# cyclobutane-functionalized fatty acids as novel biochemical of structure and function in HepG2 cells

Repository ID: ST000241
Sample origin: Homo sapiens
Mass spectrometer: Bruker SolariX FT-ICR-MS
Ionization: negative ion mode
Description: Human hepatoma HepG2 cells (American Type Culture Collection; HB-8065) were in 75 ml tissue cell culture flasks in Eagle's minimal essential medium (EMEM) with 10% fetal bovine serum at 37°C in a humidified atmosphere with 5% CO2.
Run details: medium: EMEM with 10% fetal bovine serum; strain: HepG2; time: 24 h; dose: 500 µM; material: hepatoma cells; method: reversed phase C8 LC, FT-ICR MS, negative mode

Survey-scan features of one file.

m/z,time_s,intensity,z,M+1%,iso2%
150.763,1053,1.4e5,-,-,-
790.540,1053,1.4e5,-,-,-
671.067,1054,1.3e5,-,-,-
777.528,1055,1.5e5,-,-,-
749.564,1058,1.0e5,-,-,-
833.588,1061,1.1e5,-,-,-
325.267,1069,1.2e5,-,-,-
361.248,1070,9.0e4,-,-,-
649.936,1070,8.2e4,-,-,-
478.277,1072,9.7e4,-,-,-
478.294,1074,1.7e5,-,-,-
981.097,1075,1.2e5,-,-,-
388.266,1075,8.9e4,-,-,-
671.067,1076,1.3e5,-,-,-
159.435,1076,1.3e5,-,-,-
804.556,1076,1.2e5,-,-,-
957.565,1076,8.9e4,-,-,-
415.316,1081,8.6e4,-,-,-
600.312,1084,9.4e4,-,-,-
790.540,1087,9.6e4,-,-,-
818.534,1088,1.1e5,-,-,-
681.282,1091,7.3e4,-,-,-
918.614,1092,1.1e5,1,90,-
827.083,1094,1.1e5,-,-,-
749.563,1097,1.2e5,-,-,-
327.230,1097,8.9e4,-,-,-
777.529,1107,1.2e5,-,-,-
466.287,1107,8.7e4,-,-,-
253.216,1108,7.3e4,-,-,-
808.576,1113,1.2e5,-,-,-
375.271,1114,1.5e5,-,-,-
268.874,1115,6.4e4,-,-,-
918.616,1117,1.4e5,-,-,-
747.548,1117,9.8e4,-,-,-
425.285,1118,7.4e4,-,-,-
777.528,1118,1.4e5,-,-,-
750.511,1119,1.2e5,-,-,-
803.542,1122,1.4e5,-,-,-
750.510,1131,9.5e4,-,-,-
827.082,1134,9.4e4,-,-,-
